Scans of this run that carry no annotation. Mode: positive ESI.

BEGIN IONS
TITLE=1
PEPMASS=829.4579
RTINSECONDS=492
70.0680 27
84.0845 54
86.0991 41
106.0487 27
129.1079 54
188.7771 27
199.7888 14
213.0940 27
226.1195 14
240.1081 14
244.1450 14
257.9494 14
258.1210 14
271.2348 14
271.9782 14
325.1271 41
363.2306 14
419.6840 27
442.2579 27
587.3195 14
642.1620 27
658.9770 27
712.1464 14
712.2477 14
712.3752 14
712.7391 14
713.8163 14
718.3216 14
719.7235 14
730.3038 14
732.0177 14
746.4266 14
749.1167 14
749.6361 14
782.1020 27
829.4502 100
END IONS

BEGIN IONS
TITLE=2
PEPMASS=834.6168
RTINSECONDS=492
70.0680 18
129.1143 12
187.0625 6
204.0906 6
213.1063 6
216.1452 6
229.0899 6
235.1105 6
259.1041 6
282.0617 6
297.8182 6
298.1190 6
298.9179 6
303.9246 6
310.1103 6
311.9221 6
381.7795 6
382.8731 12
387.7145 6
637.6506 6
669.6808 6
681.6738 6
758.3420 6
759.4570 6
775.4348 6
776.7228 6
811.2924 12
828.7946 12
828.9727 12
829.1264 24
829.2923 49
829.4502 24
829.6364 30
829.8104 12
829.9602 18
834.6228 100
END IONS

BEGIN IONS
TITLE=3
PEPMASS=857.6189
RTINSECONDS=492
178.8077 4
217.0946 4
263.2195 4
341.7292 4
353.7553 4
372.2236 4
409.6819 4
449.2157 4
507.5008 4
515.2871 4
539.1845 4
588.1270 4
711.7377 4
718.3066 4
731.4702 4
740.3265 4
750.2249 4
750.4443 4
773.8506 4
792.7617 4
794.8800 4
803.9317 4
822.2653 9
827.9654 18
828.1191 45
828.2889 100
828.4709 86
828.6247 22
828.7905 18
834.2818 9
834.4564 80
834.6066 36
834.7852 38
834.9395 13
835.1223 9
835.2928 9
END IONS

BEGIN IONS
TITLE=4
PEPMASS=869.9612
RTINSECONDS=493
163.0616 11
204.1006 5
213.1494 5
222.1053 16
254.7520 5
258.1639 5
323.2116 5
337.3218 5
344.1783 5
366.1587 5
384.1667 16
392.4024 5
398.0854 5
400.1265 5
410.2339 5
412.4229 5
432.1027 5
523.2838 5
575.0920 5
610.7530 5
683.8184 5
720.1609 5
745.9390 11
774.6523 5
788.1979 5
791.7450 5
791.8597 5
827.9614 27
828.1231 63
828.2971 100
828.4588 77
828.6207 42
828.8068 11
865.2935 16
865.4547 11
866.6458 11
END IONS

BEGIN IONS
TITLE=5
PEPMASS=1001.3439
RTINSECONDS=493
184.0759 12
204.0946 6
214.8723 6
217.1485 12
225.7815 6
231.0981 6
245.1363 18
276.8415 6
306.3058 6
320.6975 6
390.8005 6
404.3459 6
425.6735 6
573.2264 6
579.1231 6
734.4722 6
758.1136 6
783.6277 6
788.0046 6
819.7324 6
821.4031 6
826.9588 6
827.7834 6
827.9532 12
828.1231 24
828.2930 24
828.4588 18
828.6287 12
828.7905 12
842.3263 6
847.3507 6
865.2769 12
865.4423 18
865.6160 12
979.3593 12
1001.3353 100
END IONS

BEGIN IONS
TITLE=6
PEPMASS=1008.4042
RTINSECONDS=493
86.0977 9
168.0669 5
184.0836 9
196.0423 5
209.8181 5
218.2371 5
251.0465 5
255.1672 5
287.1543 5
289.1105 5
325.1296 100
343.1414 9
444.2196 5
467.7911 5
483.9872 5
487.1893 79
495.7165 5
503.9421 5
505.1891 5
578.2610 5
649.2401 71
667.2681 14
677.5485 5
696.2816 5
712.8141 5
720.4928 5
726.3972 9
811.3124 32
973.3651 9
979.1878 9
1000.9307 9
1001.1352 23
1001.3353 36
1001.5087 14
1001.7489 14
1002.1404 9
END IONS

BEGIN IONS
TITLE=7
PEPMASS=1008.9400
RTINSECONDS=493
325.1271 100
326.0882 15
343.1258 15
361.9782 15
383.2197 15
390.9950 15
409.0933 15
411.0228 15
487.1769 91
488.1887 44
613.1831 29
649.2579 44
650.2502 29
654.3098 15
668.2632 15
676.4587 15
691.0109 15
738.4501 15
759.9915 15
797.5052 15
812.3174 44
848.2141 15
872.8629 15
948.5550 15
973.2950 15
974.4001 15
978.5546 15
979.1790 29
979.4517 15
982.0087 15
982.4404 15
1001.5621 29
1002.1404 44
1005.3506 29
1005.5511 44
1005.7473 29
END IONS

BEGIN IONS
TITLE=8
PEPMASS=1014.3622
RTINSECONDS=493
204.0845 11
237.8422 5
242.2973 5
258.8734 11
325.1321 11
366.1533 11
384.6847 5
487.1831 5
487.8037 5
515.3924 5
528.2141 5
545.3206 5
557.8098 5
594.1476 5
596.7917 5
610.4230 11
611.5555 5
687.6273 5
690.2759 5
701.5463 5
776.1942 5
808.7524 5
909.4910 5
915.8425 5
916.5402 5
926.7157 5
994.5471 11
994.7599 11
994.9372 11
995.3539 11
1001.9446 11
1005.5511 16
1007.6558 11
1008.9499 11
1009.3472 11
1014.3676 100
END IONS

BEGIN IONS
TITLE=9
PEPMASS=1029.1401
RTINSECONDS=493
204.0986 50
247.0676 25
266.2584 25
318.9533 25
325.7838 25
337.1876 25
370.2847 25
379.0275 25
426.2246 25
441.9890 25
482.4764 25
534.5735 25
571.1287 25
760.9371 25
769.4860 25
827.0113 25
856.8436 25
870.1785 25
909.3300 25
913.5091 25
930.6559 25
978.3920 25
982.2818 25
982.6650 25
992.6998 25
993.3863 25
993.5457 75
993.7584 75
993.9533 75
994.1616 75
994.3610 50
994.5560 25
1002.1359 50
1009.9412 50
1014.1840 50
1014.3854 100
END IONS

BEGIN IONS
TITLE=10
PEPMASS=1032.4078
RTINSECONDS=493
127.0387 15
163.0670 15
168.0687 15
204.0966 64
209.8506 8
222.1053 100
257.8411 8
325.1271 30
343.2924 8
348.1344 8
366.1479 23
384.1639 41
453.7158 8
467.7120 8
487.2111 8
501.7487 8
528.2076 15
546.2234 42
690.2795 15
708.2850 30
715.9167 8
773.3347 8
852.3326 30
853.3340 8
856.8230 8
870.3402 38
993.5635 23
993.7584 15
993.9356 38
994.1306 15
994.5471 15
997.7496 15
1006.1128 15
1014.3810 57
1029.3679 15
1032.4138 81
END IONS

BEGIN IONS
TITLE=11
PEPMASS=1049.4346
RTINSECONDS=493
163.0598 9
186.0796 5
194.0990 5
204.0986 23
222.1053 58
266.1758 5
325.1245 32
384.1639 23
461.5595 5
474.2083 5
487.1831 14
528.2173 9
546.2300 23
550.7590 5
576.2182 5
649.2579 9
690.2574 14
708.2850 19
708.9659 5
728.5351 5
852.3613 23
867.6722 5
870.3527 40
873.3777 5
993.5635 9
993.9489 9
994.3610 5
996.9685 5
997.1460 5
997.7452 9
998.0959 5
998.5577 5
1001.7400 5
1014.3810 50
1032.4093 100
1032.5492 9
END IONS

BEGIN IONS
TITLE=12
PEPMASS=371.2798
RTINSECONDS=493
46.0664 20
59.0557 20
71.0881 20
84.9656 20
101.0692 20
104.8882 20
111.0471 20
116.1031 20
129.0631 60
134.0323 20
161.1344 20
184.0720 20
186.0738 20
197.1693 100
208.8785 20
225.1673 20
228.9452 20
240.7857 20
241.1260 20
241.8489 20
242.0282 20
243.2848 20
243.7519 40
243.9626 40
244.1558 40
245.1362 20
257.8726 20
267.2383 20
285.9219 20
286.1714 20
310.2809 20
311.7581 20
346.2775 20
354.1173 20
360.2527 20
371.2777 100
END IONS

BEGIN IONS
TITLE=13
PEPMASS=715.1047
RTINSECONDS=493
60.0469 33
70.0691 33
84.0780 33
86.0977 33
101.0437 33
106.0559 33
129.1046 100
145.0197 33
145.1738 33
148.0701 33
169.0722 33
197.0805 33
199.0703 33
217.0883 67
244.1448 33
313.1741 33
371.2831 67
373.8438 33
378.9287 33
393.4747 33
394.0855 33
405.0214 33
416.9243 33
433.1928 33
437.6797 33
470.2805 33
480.5364 33
495.2720 33
514.2728 33
543.2645 33
567.9656 33
619.3195 33
638.6656 33
652.3049 33
655.7769 67
685.2151 67
END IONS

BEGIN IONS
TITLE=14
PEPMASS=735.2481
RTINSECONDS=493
60.0469 67
70.0644 67
102.0549 67
106.0530 67
167.0953 33
217.0883 33
244.1404 33
263.1532 33
264.9596 33
273.9517 33
285.8791 33
407.0632 33
468.6605 33
472.2514 33
485.3018 33
491.3857 33
504.9992 33
505.2993 33
514.7765 33
539.9839 33
541.3466 33
550.4355 33
555.8926 33
585.3692 33
589.0404 33
655.5825 67
655.7877 67
656.1692 100
658.1687 67
661.1755 67
661.3815 67
661.5622 100
715.1006 67
715.2434 67
715.3824 100
715.5328 67
END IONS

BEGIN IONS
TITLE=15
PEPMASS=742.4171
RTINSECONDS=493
70.0691 50
86.0990 50
100.8898 50
136.0640 50
177.0006 50
184.0796 50
191.9920 50
197.0213 50
220.8586 50
224.8047 50
260.1434 100
289.9473 50
330.1739 50
345.8017 50
446.6901 50
471.8788 50
545.3235 50
565.3228 50
565.8508 100
610.3879 50
619.3334 50
635.3492 50
638.3247 50
638.6763 50
638.9391 50
655.7805 50
656.3636 50
661.3815 50
661.7827 50
677.1238 50
685.0827 50
690.7777 50
693.0734 50
708.3032 50
715.2509 50
715.3862 100
END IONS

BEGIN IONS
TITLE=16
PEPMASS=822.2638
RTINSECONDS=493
80.9580 5
169.0685 5
175.9980 5
198.8205 5
247.0034 5
254.7900 5
290.0956 5
291.2505 5
317.8071 5
379.7499 5
380.4541 5
407.2986 5
414.8207 5
473.2292 5
491.8687 5
515.0316 5
551.2073 9
565.3394 5
591.8748 9
619.6867 5
625.9507 5
646.6461 5
655.9785 5
656.1800 5
657.3649 5
673.0487 5
686.9416 5
687.7596 5
697.9101 5
715.0555 5
724.0730 5
742.1741 9
742.4038 9
742.6681 9
803.4890 9
822.2567 100
END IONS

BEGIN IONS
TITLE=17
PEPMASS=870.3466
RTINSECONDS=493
102.0592 12
163.0669 12
186.0910 6
204.0985 24
211.1208 6
222.1031 35
252.0851 6
259.1017 6
366.1531 12
382.3973 6
384.1637 24
423.2469 6
491.2705 12
528.2008 6
546.2133 6
548.6169 6
552.0721 6
572.7820 6
629.3131 6
629.6340 6
690.2976 6
707.6862 6
712.9600 6
714.7474 6
721.3339 6
821.6564 6
821.8860 6
822.0512 100
822.2527 49
822.4542 18
827.9730 12
828.4421 12
828.6323 12
852.3362 12
865.4376 12
865.9545 12
END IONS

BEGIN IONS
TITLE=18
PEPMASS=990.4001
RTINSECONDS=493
264.2395 25
268.2179 25
325.1370 25
353.0417 25
360.9119 25
376.1435 25
384.1775 25
385.1974 25
410.4643 25
424.9284 25
432.7220 25
445.0550 25
487.1828 75
504.8824 25
528.1653 25
565.7137 25
571.6188 25
573.5929 25
597.3064 25
613.3568 25
614.8892 25
621.7806 50
622.1591 25
624.5662 25
649.1215 25
649.2468 50
679.1696 25
698.6454 25
714.9766 25
770.1445 25
822.0673 50
828.1226 100
828.2885 50
828.4583 50
838.1177 50
866.1241 50
END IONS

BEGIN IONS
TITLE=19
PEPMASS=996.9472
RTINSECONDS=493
91.0291 12
147.1208 12
244.0658 12
307.8054 12
312.1304 12
326.1235 12
339.6797 12
374.3113 12
378.3900 12
434.8588 12
470.2317 12
471.9307 12
487.1735 12
620.8768 12
660.3951 12
664.8195 12
664.9825 12
683.6415 12
720.0775 12
723.8801 12
744.5153 12
763.3849 12
768.6631 12
775.6339 12
821.0321 12
828.1186 24
828.2885 24
828.4503 24
837.9549 12
875.0352 12
878.4516 12
879.7767 12
930.9254 24
978.1144 24
990.5927 24
996.9368 100
END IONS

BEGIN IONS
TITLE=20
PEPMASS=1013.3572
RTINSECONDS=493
100.8757 3
153.8683 3
188.8426 3
197.8843 3
204.0864 3
312.1974 3
493.0819 3
504.3141 3
699.6747 3
701.8585 3
710.0885 3
741.3550 3
831.6205 3
837.8695 3
901.1559 3
921.4263 3
951.1445 3
956.2658 3
977.4728 3
990.4467 3
993.1243 3
993.3547 3
993.5584 8
993.7445 21
993.9572 8
994.1521 8
994.5465 5
996.7549 5
996.9501 5
997.1454 8
997.3362 3
997.5316 8
997.7446 5
997.9399 3
1009.7351 5
1013.3600 100
END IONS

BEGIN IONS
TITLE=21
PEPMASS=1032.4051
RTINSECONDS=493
58.9866 9
68.9887 9
69.8799 9
72.8922 9
84.0497 17
163.0687 26
171.8667 9
184.0739 9
186.0814 9
204.0904 60
222.1031 90
268.2340 9
293.7719 9
299.3139 9
325.1244 34
366.1477 26
384.1692 43
487.1890 17
528.2170 26
546.2396 17
647.8689 17
649.2432 17
690.2828 26
708.2808 48
852.3403 61
870.3687 73
993.1509 17
993.5496 26
993.7445 26
993.9438 17
994.1566 17
997.5493 17
997.7402 17
1013.3377 54
1014.3714 57
1032.4131 100
END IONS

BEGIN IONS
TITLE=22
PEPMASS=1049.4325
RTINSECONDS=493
163.0651 12
204.0945 34
222.1031 68
299.1437 6
319.3322 6
321.2311 6
324.2557 6
325.1345 25
366.1477 12
382.9884 6
384.1582 25
398.7668 6
463.9627 6
487.1953 12
528.2137 12
546.2264 25
551.3492 6
560.3449 6
649.2504 12
690.2570 12
705.0119 6
707.4246 6
708.2733 35
724.7955 6
811.3279 12
829.3080 6
831.0370 6
852.3320 25
870.3438 59
889.9604 6
990.9554 12
997.7357 12
1013.3109 12
1014.3938 52
1032.4041 100
1032.8151 12
END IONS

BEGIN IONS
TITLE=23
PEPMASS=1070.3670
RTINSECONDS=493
157.9393 8
171.9607 8
174.2090 8
204.0925 16
216.7778 8
250.0164 8
384.1499 16
405.0610 8
424.7459 8
467.1679 8
479.9051 8
516.2443 8
546.2494 8
693.2510 8
760.3243 7
766.4477 7
767.0159 7
767.3390 7
797.4611 16
814.9587 8
838.2885 8
852.3279 16
870.3687 16
882.7263 8
909.2743 8
936.4737 8
953.4214 8
973.0094 8
991.2784 8
1012.1302 8
1014.3535 8
1032.4266 23
1038.9122 8
1042.0493 8
1049.6484 8
1070.3663 100
END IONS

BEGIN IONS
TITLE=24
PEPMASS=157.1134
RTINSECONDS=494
41.0389 6
41.9041 6
42.0352 6
54.0360 13
54.9865 13
56.0525 6
57.0544 13
59.9620 13
68.0557 6
69.0564 13
71.9545 6
79.0574 6
81.0441 6
82.0517 32
83.0630 87
84.0664 100
85.0395 6
93.0474 32
94.0533 32
95.0646 6
96.0675 19
98.9750 13
102.9741 6
110.0792 26
111.0767 94
112.0535 6
112.9837 6
114.0093 6
115.8549 6
116.0789 6
119.0104 6
120.1245 6
120.9129 6
122.1027 6
123.0175 6
143.1523 6
END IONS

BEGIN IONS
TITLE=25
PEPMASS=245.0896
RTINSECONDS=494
57.0555 50
70.0691 50
83.0592 100
84.0471 50
96.0482 50
101.0098 50
102.9698 100
109.0069 100
110.0807 50
111.0752 100
114.0423 100
124.0171 50
136.0771 50
139.0590 100
142.0346 100
151.0226 43
152.0069 43
153.8369 43
154.2032 43
155.0508 50
156.8585 43
157.0715 43
158.0329 43
160.0747 43
161.1255 43
162.1457 43
164.1112 43
165.1318 50
170.9927 43
173.8623 43
177.0679 43
177.8242 43
182.0849 43
204.9969 50
216.7819 50
237.9504 50
END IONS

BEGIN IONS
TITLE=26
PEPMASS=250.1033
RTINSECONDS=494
73.9990 33
84.0844 33
97.0328 100
98.9903 33
101.0579 33
108.0845 33
112.0148 33
115.0742 33
134.1007 33
136.0673 67
142.0296 33
148.1162 33
149.0996 67
158.0365 33
161.8470 33
164.9801 29
166.0885 29
167.0571 29
168.1142 33
169.0100 29
170.0787 29
172.0952 29
172.2133 29
172.8483 29
174.9239 29
176.0651 29
177.9911 29
179.0407 29
186.0297 33
187.0931 33
188.1384 33
196.1051 67
204.1025 33
216.1182 33
232.0774 33
246.0854 33
END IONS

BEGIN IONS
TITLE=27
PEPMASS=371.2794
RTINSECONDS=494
61.9225 16
71.0892 16
75.0472 16
83.0170 16
84.0857 16
88.0227 16
100.0755 16
101.0663 31
111.0486 31
113.1451 16
129.0583 47
130.0886 16
136.9342 16
139.0507 16
144.1056 16
153.8108 16
183.1522 31
184.0739 16
185.9779 16
197.1752 100
228.8814 13
230.1461 13
230.9911 13
235.0521 13
243.1664 16
250.9907 31
262.7953 13
269.1048 13
271.2161 13
272.1821 13
272.8526 13
274.2007 13
276.8741 13
328.9213 16
341.9057 16
371.2831 78
END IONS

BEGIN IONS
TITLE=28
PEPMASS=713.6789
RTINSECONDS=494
51.9714 100
70.0668 100
72.9846 50
84.0883 50
123.0300 50
130.0533 50
143.8846 50
184.0796 100
202.1896 50
209.1101 50
222.8388 50
312.9627 50
317.7971 50
372.2125 50
405.7656 50
437.0096 50
440.5245 50
453.4132 50
456.2125 50
471.2624 50
521.0869 43
521.9084 43
522.1685 43
522.2809 43
522.5475 43
523.2031 50
524.2548 43
525.0660 43
526.7806 43
527.4905 43
527.9909 43
539.2788 50
635.5157 50
640.5671 50
652.3157 50
656.1656 50
END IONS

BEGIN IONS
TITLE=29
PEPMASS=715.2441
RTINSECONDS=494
42.0352 50
60.0447 50
70.0703 100
84.0819 50
99.0826 50
102.0535 50
106.0617 50
120.0814 50
130.0886 50
141.8956 50
173.0904 50
182.0792 50
183.1503 50
184.0835 50
270.8413 50
299.1219 50
350.1614 50
393.4831 50
402.3558 50
442.0183 50
504.3299 50
513.3840 50
544.2542 50
577.0886 50
578.6764 50
578.9774 50
585.8249 50
609.1282 50
624.2993 50
633.3422 50
655.7552 50
656.1584 50
657.9488 50
661.5622 50
661.7682 50
715.2434 100
END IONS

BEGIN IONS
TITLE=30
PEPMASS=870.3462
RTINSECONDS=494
204.0945 100
222.1135 67
236.7574 33
288.8881 33
366.1396 33
371.1612 33
372.6600 33
384.1637 100
391.7649 33
400.1291 33
488.1605 33
546.2363 67
642.8278 33
655.5718 33
655.6977 33
655.9749 33
656.1728 33
660.8864 33
708.3070 33
712.5248 67
713.3654 33
713.6506 33
715.0931 67
715.2321 33
715.3787 100
715.5215 33
715.6794 33
729.4225 33
773.1115 33
781.3157 67
828.1186 100
831.4625 67
837.8004 67
838.2845 67
849.8967 67
865.7891 67
END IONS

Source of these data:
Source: Homo sapiens
Instrument: ABI Sciex 6600 TripleTOF
This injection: material: breast cancer cells; strain: MCF-7; genotype: YEATS7 knockdown; chromatography: Reversed phase; ACQUITY UPLC BEH Amide (100 x 2.1mm,1.7um); sample source: MCF-7 cell
Study: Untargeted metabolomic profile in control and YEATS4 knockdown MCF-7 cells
